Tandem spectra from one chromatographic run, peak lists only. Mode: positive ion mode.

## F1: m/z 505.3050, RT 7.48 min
175.1125 233
207.0655 549
228.1242 216
233.1176 186
265.1048 999
296.7524 329
332.1471 208
355.0872 904
363.1611 214
365.0892 801
365.1075 259
370.0963 190
376.2233 208
396.1237 346
400.2581 190
413.1223 554
443.2982 389
471.1672 484
471.1883 229
474.1749 216
487.2704 255
492.3423 199

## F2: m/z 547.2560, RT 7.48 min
121.1011 471
153.0936 599
211.0936 514
243.1203 856
248.1394 571
261.1308 813
300.1741 471
311.1223 514
318.1444 742
323.1586 642
329.2275 999
356.3366 485
373.1820 471
395.1628 728
431.1885 870
438.2420 571
454.1630 485
471.1740 500
476.7328 671
489.2502 557
506.2880 599
530.3894 942

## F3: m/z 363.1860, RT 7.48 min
123.0791 73
135.0799 97
147.0484 85
149.0229 78
235.1372 75
275.1832 138
275.2018 999
281.1461 185
281.1582 93
282.2197 80
301.2108 177
301.2317 325
303.1969 84
305.1847 85
308.1208 202
317.2043 173
317.2191 117
317.2690 75
345.1992 425
345.2132 513
346.2059 84
363.1909 89

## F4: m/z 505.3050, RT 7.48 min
167.1420 332
207.0543 354
207.0651 894
210.1603 382
265.0959 417
265.1225 999
277.1493 443
288.2083 614
298.0418 443
312.6643 372
318.7537 362
322.1960 382
365.0975 483
377.2161 433
388.1891 734
391.1997 372
457.3587 886
459.2608 392
465.2810 586
471.1652 684
475.1596 433
477.1941 523

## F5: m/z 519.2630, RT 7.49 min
160.0731 877
163.0774 836
209.0797 775
229.0648 754
238.1464 612
244.1171 795
246.0819 754
257.1159 612
260.1407 612
262.1240 754
287.2157 795
320.2516 775
334.1742 612
347.2001 999
404.7046 877
426.2147 713
457.1015 816
478.2383 673
479.2262 734
486.2477 857
490.2568 734
501.3068 999

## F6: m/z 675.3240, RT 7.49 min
101.0185 368
154.0902 294
160.0791 620
185.1175 315
208.0691 294
245.2312 452
401.0262 420
444.8219 683
448.0212 483
461.2845 557
491.6822 431
519.0855 379
553.1140 368
555.7415 494
558.1509 999
568.6475 515
577.2030 305
594.2191 379
601.4252 620
610.3140 315
622.5929 568
645.7707 347

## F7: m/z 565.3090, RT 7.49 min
107.0901 187
123.0813 162
135.0827 162
145.0593 183
160.0882 304
176.1223 200
246.1617 279
249.0290 221
266.1168 146
357.1270 191
372.1255 196
381.2149 533
428.2680 246
455.1493 167
460.7455 262
463.1783 154
472.2719 637
490.1567 154
516.8759 225
519.3152 200
523.2023 171
565.3063 999

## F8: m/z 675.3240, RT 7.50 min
112.1123 656
160.0846 999
205.1408 462
215.0575 432
233.1164 403
239.1208 596
291.1395 656
359.0886 403
359.2729 432
386.1130 522
413.1316 403
425.1821 477
442.1644 418
448.2534 477
451.1490 655
537.6688 448
571.6736 418
589.9446 910
593.1314 522
644.3859 492
658.3458 612
662.2963 432

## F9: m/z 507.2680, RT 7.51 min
114.0941 370
155.0651 390
160.0793 440
197.0848 669
224.0845 440
230.0982 480
265.1088 999
271.1765 410
292.1935 390
297.0997 350
305.1007 669
317.2314 330
318.1263 390
334.2090 370
348.2123 440
367.1733 370
377.1862 490
379.1728 469
415.1890 420
449.2664 400
467.2823 450
493.2726 390

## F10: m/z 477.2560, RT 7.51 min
139.9243 197
186.0884 149
214.0534 312
242.0821 235
257.1645 273
261.1456 216
287.1491 192
297.1210 163
330.2304 153
351.1653 273
396.1839 187
404.1569 326
419.1452 344
423.2362 235
434.3076 144
441.2489 219
446.3374 182
447.2668 177
448.2362 225
460.1811 201
460.2763 245
477.2542 999

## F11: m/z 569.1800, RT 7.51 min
77.0453 354
149.0230 283
160.0780 409
168.0766 307
189.0540 425
207.0620 353
239.1646 267
247.1351 291
286.1217 299
294.1549 299
307.1687 244
325.1770 260
367.0996 999
372.0468 299
431.7786 677
483.1218 338
512.0793 244
523.1743 322
526.2516 260
532.2725 716
539.1970 260
544.3593 354

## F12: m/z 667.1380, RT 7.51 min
99.0737 709
247.1075 319
265.1105 999
266.1121 343
326.2144 296
345.1518 421
365.3160 288
368.1383 288
381.1753 405
443.1267 475
463.6665 366
511.1504 537
529.7377 397
535.2621 312
566.4449 288
588.4151 280
605.3082 304
622.3140 841
640.1930 312
647.9531 288
649.3360 350
650.3080 428

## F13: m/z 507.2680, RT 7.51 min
112.1163 188
117.0577 363
149.0273 363
169.1132 224
179.0766 297
209.0979 218
222.1162 254
237.1091 194
247.1990 200
265.1096 999
268.2022 194
288.2117 230
305.1072 502
353.1801 254
393.2481 273
394.2740 194
398.2334 260
419.2808 236
425.2233 303
447.2530 357
447.3080 509
449.3242 418

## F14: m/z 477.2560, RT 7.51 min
121.0694 91
140.0974 67
148.1216 71
163.1126 65
183.0811 77
185.0277 82
195.1074 75
219.1085 63
259.1817 67
275.2011 80
297.1811 167
309.2154 121
335.2202 63
360.2975 86
394.1563 80
395.2351 130
401.2495 77
402.2178 117
419.1544 69
419.2476 98
431.2848 86
477.2623 999

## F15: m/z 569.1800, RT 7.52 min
127.0766 465
207.0711 394
251.1035 484
275.2120 399
288.1341 465
303.1964 332
304.1398 313
361.7952 285
390.2683 474
393.2305 999
406.0796 379
443.1742 550
444.1853 588
445.7125 493
452.0366 361
468.3594 484
471.1667 323
481.7440 361
532.2965 351
551.3400 306
552.2445 285
552.2924 441

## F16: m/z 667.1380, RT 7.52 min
86.0976 549
100.1168 716
265.1241 683
356.1629 500
369.1443 516
421.1538 666
432.2291 583
432.6863 649
434.1132 633
439.3697 516
443.1279 666
443.3188 549
476.2561 516
505.9683 666
527.0500 599
546.0976 599
570.1622 500
571.2819 832
587.2659 500
607.2281 999
607.7222 533
638.3170 649

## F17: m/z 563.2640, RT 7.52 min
145.1057 235
190.0929 228
207.0669 318
215.1314 228
241.1361 228
264.1157 194
265.1039 447
265.1134 999
315.1916 235
317.1624 284
325.2342 201
338.1732 277
339.2216 899
359.1411 201
366.2393 201
381.6630 235
391.2819 194
443.1475 207
459.2436 228
545.1819 235
545.3192 290
546.2436 505

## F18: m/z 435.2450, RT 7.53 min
91.0567 389
105.0740 441
109.0628 350
170.1220 519
207.0651 389
212.9700 454
239.0755 506
249.0383 415
291.1274 675
323.1912 545
331.1959 376
345.2364 752
347.2126 999
347.2553 934
369.1383 480
375.2206 675
376.2606 441
377.2384 921
381.2255 363
404.2504 402
412.6555 363
418.2253 726

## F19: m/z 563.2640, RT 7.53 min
123.0469 999
173.1121 476
181.1336 504
206.1099 342
207.0606 323
235.1421 285
265.1082 477
265.1192 826
295.0889 352
315.1564 409
331.2195 314
333.1717 295
334.1737 656
339.2224 523
339.2371 478
367.1207 333
423.2290 409
425.2484 314
446.2522 352
463.8549 314
491.2096 390
546.2410 380

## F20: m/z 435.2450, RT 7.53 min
123.0808 863
132.0634 575
145.0689 515
161.1010 651
173.0692 666
243.0999 621
254.1241 772
264.1604 575
276.1421 590
279.1627 999
308.2384 500
317.1245 621
318.2431 500
321.1073 515
329.2174 590
344.2507 636
349.2769 545
373.2344 999
375.1770 590
375.2010 692
417.2627 590
418.2691 636

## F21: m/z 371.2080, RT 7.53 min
88.0800 733
107.0462 266
148.0840 285
160.0793 266
177.1213 343
183.0766 285
205.1150 238
209.1548 276
211.1624 238
214.1290 257
237.1544 228
277.1030 228
283.1025 247
315.9029 285
325.9514 257
329.1865 692
329.1990 355
329.2355 466
330.1890 238
331.0369 228
340.2083 228
371.2078 999

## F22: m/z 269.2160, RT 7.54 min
67.0524 585
77.0408 284
79.0603 999
81.0660 634
96.0265 276
104.0406 293
107.0874 306
109.0983 366
119.0517 284
136.1311 284
157.0662 293
161.1019 374
174.0936 260
184.1121 317
190.0880 325
199.1362 528
213.1581 366
214.1570 406
227.1757 293
229.1578 244
252.1090 317
255.2071 236

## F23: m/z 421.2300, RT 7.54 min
83.0836 183
95.0886 253
97.0713 262
109.0650 157
130.0706 179
149.0230 223
150.1321 301
219.1605 170
233.0439 240
249.1046 271
255.2113 170
260.1511 240
300.1418 214
333.2410 572
348.1392 249
361.2255 170
363.1882 201
363.2148 188
403.1839 205
404.2146 268
404.2289 211
421.2314 999

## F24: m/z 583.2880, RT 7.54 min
123.0809 236
151.0816 255
210.1487 255
231.1524 458
296.1288 216
325.1053 229
325.2040 203
335.2432 203
341.2238 216
377.0667 216
389.2519 236
396.2794 190
409.2187 374
494.7565 327
503.2525 210
510.2448 295
523.2557 400
543.1418 999
543.1597 263
548.1354 360
566.3068 223
573.8251 498

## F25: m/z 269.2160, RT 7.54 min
67.0567 999
79.0515 917
93.0690 641
95.0865 681
96.0980 445
97.0656 400
107.0884 618
109.9902 282
111.0773 354
116.0521 309
141.0726 300
145.0718 291
179.1760 354
198.1261 381
199.1354 605
212.1493 390
213.1496 336
226.1672 908
227.1595 343
227.1686 649
252.1697 599
269.2188 322

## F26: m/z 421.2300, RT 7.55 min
62.0632 172
109.1022 172
111.0449 185
130.0720 203
155.1064 222
173.1223 163
197.1001 207
265.2133 229
294.2235 251
310.1242 190
321.1715 282
333.2445 194
361.2109 260
361.2411 176
363.1504 159
364.2718 207
381.1373 176
381.1750 176
381.2037 181
392.9032 220
403.2457 296
421.2238 999

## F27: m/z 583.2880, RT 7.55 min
149.0265 382
160.0787 165
261.1470 222
329.1511 148
336.1971 143
346.0590 152
395.1987 187
395.6800 178
401.2045 139
410.2199 300
413.1349 143
437.2311 143
462.2300 222
483.3805 161
484.1946 178
509.2719 139
512.2282 248
543.1407 365
544.1455 165
547.2811 191
554.3062 408
583.2910 999

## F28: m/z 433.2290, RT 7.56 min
99.0433 621
101.0643 783
115.0789 554
123.0799 608
131.0509 581
203.1341 540
236.1729 999
253.0944 540
261.1801 648
283.1109 797
290.0744 756
295.0984 540
330.2093 621
333.1143 611
345.2425 527
379.2579 716
387.2191 567
392.2387 540
402.1898 647
415.2500 500
416.2460 783
416.2688 563

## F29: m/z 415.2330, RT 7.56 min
130.0628 266
130.0714 186
159.0687 999
185.0159 211
205.0892 190
225.1082 292
247.0975 182
257.1063 283
277.1236 330
286.1143 207
287.1167 216
288.1269 524
302.1305 625
304.1061 321
315.0701 203
333.1006 173
333.1192 178
379.1653 283
384.2203 219
397.2520 430
398.2058 216
398.2669 330

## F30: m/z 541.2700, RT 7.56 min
107.0848 654
125.1029 599
148.0727 781
187.0884 999
197.0891 781
203.0891 763
246.1528 672
265.1039 745
327.2884 635
330.1773 944
356.1613 871
360.1997 763
376.1247 599
387.2116 763
441.1567 726
469.1719 635
470.1855 599
496.2795 635
500.2909 599
509.1937 799
511.2276 599
524.3566 745

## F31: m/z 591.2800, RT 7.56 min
149.0273 462
170.0600 507
174.0302 447
213.1344 462
229.0775 820
230.1017 552
245.1627 716
263.1568 462
293.0744 731
305.1108 895
305.2708 462
421.2342 701
459.7434 492
464.2749 597
475.2250 567
522.1992 999
532.2862 582
545.3609 522
551.1317 537
561.2313 552
563.2996 686
584.2645 597

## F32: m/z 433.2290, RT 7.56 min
73.0259 444
105.0650 398
118.0680 481
151.0997 426
152.1446 749
189.1123 465
189.1242 388
197.0816 370
209.0433 453
259.1739 342
261.1529 601
271.1490 379
289.1622 333
324.1793 999
371.2611 500
375.2109 346
375.2241 524
387.1486 426
403.1749 398
415.3577 426
416.2392 592
416.2874 398

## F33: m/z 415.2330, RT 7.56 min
98.0592 324
135.1192 311
159.0682 851
159.0755 263
159.1271 358
256.1254 547
271.0980 725
273.1037 297
288.1264 999
324.1624 371
327.1928 344
333.0990 606
333.1100 467
357.2614 297
369.1464 270
371.1623 277
374.1998 614
379.2879 331
385.2138 574
397.2442 569
397.2607 305
415.2275 402

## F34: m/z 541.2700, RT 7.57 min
123.0834 999
147.0972 420
154.0965 320
155.1522 400
173.1038 330
211.1241 280
238.1021 549
238.1296 320
261.1953 300
265.1081 749
313.1976 360
324.1574 290
338.2382 300
341.1963 290
406.2313 380
435.2125 769
441.1509 290
441.3356 609
459.1985 340
483.2206 420
495.4355 440
523.7930 530

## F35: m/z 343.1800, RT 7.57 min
111.0497 700
111.0831 466
119.0860 700
121.9905 433
123.0779 650
123.1180 416
127.1194 600
133.1105 650
143.0014 416
145.0943 816
161.0652 616
195.1700 583
201.1076 466
201.1678 416
204.1071 416
205.0765 816
205.1047 483
244.0690 999
255.0785 566
262.1697 616
296.1790 650
328.1088 416

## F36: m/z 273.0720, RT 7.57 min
91.0527 130
107.0583 133
127.0865 123
128.0466 127
128.0543 125
130.0643 116
144.0450 144
148.0785 137
157.0560 388
170.0735 180
172.1229 147
213.1232 155
229.0927 116
244.1387 142
245.1127 149
255.0837 314
255.0935 443
255.1039 160
256.1024 999
256.2576 156
257.1039 571
257.1197 165

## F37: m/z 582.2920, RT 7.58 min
115.1028 270
161.0605 310
201.1252 405
249.1136 318
251.1626 318
293.9754 254
340.2096 246
362.0702 413
421.1527 389
424.2198 421
434.2836 437
456.2049 254
505.3096 334
507.3603 246
536.9534 254
551.2670 374
552.2787 262
552.3104 262
553.2746 479
553.2900 999
566.2883 270
573.8279 381

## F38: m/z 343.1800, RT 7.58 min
103.0603 464
119.0843 352
125.1012 394
128.0167 352
135.0491 633
135.1194 661
139.0762 633
149.0971 380
153.0969 718
157.0102 521
173.0977 999
182.0615 422
185.0403 394
186.0917 394
199.1505 380
201.0882 577
207.1059 464
216.9576 380
255.0637 408
298.2163 422
301.2232 422
325.2178 507

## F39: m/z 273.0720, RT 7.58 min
81.0712 175
91.0524 186
95.0880 182
97.0290 148
97.0730 152
105.0733 144
129.0612 220
130.0675 167
134.0935 186
142.0813 160
150.0291 156
185.1282 179
215.0968 247
218.1122 243
243.0992 232
245.1111 467
255.0930 999
255.1086 232
256.0990 479
256.1095 497
257.0990 587
257.1135 659

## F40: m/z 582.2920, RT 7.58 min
101.0721 377
104.1064 296
126.0425 347
127.0481 337
182.0659 326
229.0440 377
229.0582 999
280.1192 347
295.0953 928
304.2248 602
318.2794 347
367.6897 347
407.0988 449
412.2420 520
439.2141 602
484.2232 357
542.2499 489
544.8679 337
552.7858 387
553.2795 959
553.8057 459
573.8301 489

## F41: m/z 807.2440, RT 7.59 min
119.0905 38
145.0585 36
249.1847 31
307.2199 24
357.1063 21
392.4668 31
395.2695 39
413.1266 25
584.1378 22
590.1252 20
595.1930 28
628.3922 20
659.3411 27
673.2740 25
683.3130 24
716.3352 24
721.3098 25
763.0537 27
764.5437 22
766.9441 22
772.3106 36
807.2518 999

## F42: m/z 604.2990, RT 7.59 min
88.0788 221
130.0761 200
204.2240 193
205.1232 221
216.0769 378
259.0724 200
281.1358 243
285.1916 271
314.2424 335
351.1987 407
369.1879 207
375.0134 250
388.1810 243
413.1287 999
431.7054 414
453.1622 200
505.2819 200
515.2737 271
551.7678 235
569.2887 214
575.8181 285
586.3326 385

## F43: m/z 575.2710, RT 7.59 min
95.0880 402
119.0916 633
134.1027 487
160.0879 439
165.1073 524
196.1103 329
204.9864 500
283.1302 329
297.1162 390
343.1090 999
351.1995 670
355.2491 353
358.1409 341
375.0028 317
403.3033 816
407.1950 353
445.2634 317
485.2681 390
511.1211 451
513.1822 353
555.6359 402
558.4144 853

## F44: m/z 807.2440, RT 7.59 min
209.0779 36
263.1962 38
272.1632 32
340.9709 32
371.2202 50
405.1502 34
410.9278 48
411.2244 32
472.6858 36
473.5770 81
560.1276 38
580.1882 32
584.1867 32
598.3668 47
632.3043 45
669.6915 32
689.3244 65
692.2803 36
748.4351 36
784.9744 39
790.3274 53
807.2427 999

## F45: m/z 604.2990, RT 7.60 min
111.0853 437
221.1535 281
226.0809 292
227.1637 323
259.1412 354
275.1643 302
277.1312 573
283.2134 292
322.2142 344
338.1785 385
346.2281 281
350.0934 344
393.0982 344
413.1285 999
418.6603 354
464.3418 354
513.1876 292
561.2404 292
573.3205 333
586.2711 396
587.2187 594
587.2888 650

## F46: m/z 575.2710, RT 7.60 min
131.1127 230
145.0728 206
191.0764 131
226.0953 127
239.0932 111
274.7092 155
285.1319 131
297.0618 111
319.2082 170
351.2043 123
353.2581 115
389.2069 174
415.1212 143
437.1723 135
448.1855 115
457.3187 218
476.2543 131
481.7236 127
515.3046 115
535.1231 123
538.3738 139
575.2720 999

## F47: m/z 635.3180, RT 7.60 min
133.0852 41
137.0650 33
160.0765 90
207.0750 78
212.0728 40
221.0707 53
324.1624 34
329.1942 34
358.1780 48
358.8514 36
372.2546 54
406.2133 34
406.2282 38
409.2199 32
438.2956 43
480.2580 33
495.3173 34
496.7712 31
519.1716 30
563.1663 32
617.3308 30
635.3260 999

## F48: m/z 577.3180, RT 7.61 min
117.0659 171
211.1042 205
216.1098 192
309.1323 282
313.1419 171
325.2103 274
349.1647 265
357.7453 145
365.1708 137
380.1959 141
382.1149 231
387.0602 154
418.7062 133
424.1845 171
461.1719 239
464.1558 128
491.1851 141
504.3409 133
536.2530 205
545.7122 137
570.2982 188
577.3149 999

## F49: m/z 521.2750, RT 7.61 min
185.1346 90
252.2066 107
259.1339 102
288.1407 105
326.2473 83
345.1234 83
364.1134 100
365.1919 98
396.9623 88
406.2387 88
417.2699 90
418.1343 90
419.1656 107
425.3466 102
483.4294 88
496.3062 144
503.0235 98
503.2584 127
503.3063 105
504.3903 98
505.2087 119
521.2683 999

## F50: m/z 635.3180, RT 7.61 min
93.0647 517
160.0764 632
201.1156 471
239.1020 425
245.1091 459
388.2824 482
395.0977 367
426.2357 689
467.0477 333
469.0809 367
479.2988 310
485.8904 999
492.0767 517
507.4293 402
514.2840 574
539.7156 333
546.1309 413
555.3317 448
599.2877 517
605.2279 345
611.7934 310
627.3340 345

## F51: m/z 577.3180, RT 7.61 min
69.0779 71
109.0693 71
149.0260 117
295.1183 95
358.2005 73
395.1578 73
395.2938 71
397.1998 73
406.2634 88
410.2632 105
414.1456 112
426.1793 81
504.6940 81
512.2242 83
524.9299 71
542.3312 86
546.2219 103
548.2994 86
559.2080 88
559.3233 81
571.9550 86
577.3097 999

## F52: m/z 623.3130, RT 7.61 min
155.1067 367
160.0706 710
163.1452 333
192.0984 333
219.1247 355
236.1262 722
239.0783 566
265.1046 522
298.1636 422
319.1430 999
340.1526 355
416.1985 466
465.2435 322
501.2217 422
517.1845 710
539.2670 333
577.0732 322
590.7382 422
594.3167 489
596.3270 333
606.2819 522
606.3286 377

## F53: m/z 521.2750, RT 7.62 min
100.1159 366
132.1016 511
133.1100 444
140.0714 733
160.0739 877
176.0427 366
217.1228 344
223.0962 699
275.1648 411
287.1298 344
290.0088 711
319.1993 433
338.7625 411
383.2169 588
390.0402 400
420.2721 322
423.2070 333
433.3017 376
443.0662 433
459.2657 477
462.2364 777
503.3106 999

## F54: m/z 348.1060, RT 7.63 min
182.1622 62
231.0945 71
231.1045 168
244.0983 151
244.1900 62
245.1025 331
245.1126 355
246.1108 153
255.0953 179
256.1147 115
257.1015 109
260.0896 87
271.1223 71
272.1215 999
273.1198 82
273.1311 261
287.1167 538
287.1286 227
288.1267 112
291.1596 98
316.1110 175
331.1854 63

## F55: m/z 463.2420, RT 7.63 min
123.0859 656
139.1162 716
146.0571 760
149.0979 507
155.0400 462
160.0820 999
179.1088 865
223.1040 775
233.1237 462
239.1751 596
284.1434 596
293.1409 760
313.1385 596
321.1621 492
323.0761 492
331.1569 641
346.2738 641
404.2106 522
405.2334 828
421.1335 492
436.3293 745
445.2321 695

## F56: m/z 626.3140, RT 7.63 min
153.0984 565
160.0784 907
184.0799 999
242.1219 434
256.0824 460
257.1037 552
312.1550 408
321.1396 605
388.6830 460
399.1843 749
400.0646 526
437.0164 447
481.2365 473
522.2556 434
563.1599 434
569.2070 631
569.2325 434
609.1707 486
609.2099 434
609.3187 736
609.3625 815
616.3529 631

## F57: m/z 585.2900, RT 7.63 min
133.0892 300
215.0360 377
222.1826 333
227.0710 344
247.0714 300
273.0728 655
273.1472 344
335.2168 876
349.2423 999
356.1877 411
362.1618 400
372.2804 366
394.1342 532
424.1988 444
443.2354 455
481.2107 355
510.1031 466
523.0840 311
527.1623 344
527.2687 455
567.3024 466
581.0893 366

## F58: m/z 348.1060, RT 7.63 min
126.0074 87
130.0625 107
151.0760 82
172.0650 83
231.0886 87
231.1001 120
244.1011 237
245.0999 216
245.1091 147
245.1212 89
246.1099 205
255.0973 263
256.1114 107
257.0888 106
271.0983 114
271.1118 101
272.1120 435
272.1259 332
272.1450 84
287.1198 999
303.1664 108
316.1162 89

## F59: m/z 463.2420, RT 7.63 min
93.0732 346
139.0764 366
187.1250 534
219.1432 396
228.1413 376
245.1561 356
260.1176 356
277.1424 505
280.1392 336
303.1455 376
325.1726 554
335.1917 505
359.1013 396
376.2508 356
388.7037 475
401.2615 386
403.2064 758
403.2195 347
405.1471 416
406.1818 336
421.2807 376
446.2809 999

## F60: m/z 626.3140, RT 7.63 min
160.0766 666
163.0799 633
195.1738 799
242.0738 466
259.1323 616
269.1622 466
272.1037 583
285.0668 983
366.0955 683
424.7820 733
426.1792 483
432.1805 500
437.2440 483
439.1678 666
454.1784 716
469.3142 666
535.6623 566
547.4026 816
594.0879 849
597.3243 583
608.1277 566
609.2841 999

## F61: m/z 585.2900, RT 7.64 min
134.0936 487
214.0256 474
215.0268 999
228.2448 871
229.0493 700
265.1103 436
273.0672 500
275.1238 512
277.0806 371
326.2190 397
328.2205 423
359.2438 423
411.2483 397
413.2019 436
419.1010 371
421.0844 384
466.9226 640
523.2241 500
544.2097 410
556.2842 679
568.2961 461
568.3590 500

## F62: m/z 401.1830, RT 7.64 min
69.0713 186
83.0850 264
105.0678 246
116.0849 461
121.0276 336
126.0237 210
133.0869 252
153.0934 264
175.1115 186
181.0366 180
189.1040 186
205.0880 198
213.0899 222
231.1087 204
263.1218 234
275.1170 999
304.1635 192
316.1794 228
341.1392 306
343.2346 234
370.2244 216
401.1820 386

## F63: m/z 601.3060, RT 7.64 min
89.0634 448
101.0646 770
133.0889 999
169.1011 494
208.0620 654
221.1515 408
225.0766 390
229.0442 419
298.1444 631
501.3042 379
519.2351 643
545.2446 712
555.2794 482
567.0613 471
567.2779 425
570.3143 930
570.8307 471
572.2941 436
579.2684 379
584.4056 620
592.3277 505
598.3875 425

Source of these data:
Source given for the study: cover crops
Preparation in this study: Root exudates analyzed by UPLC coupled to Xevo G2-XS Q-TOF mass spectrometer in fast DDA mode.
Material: root exudate
Data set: CoverCrop RootExudates LCMS/MS DDA
Repository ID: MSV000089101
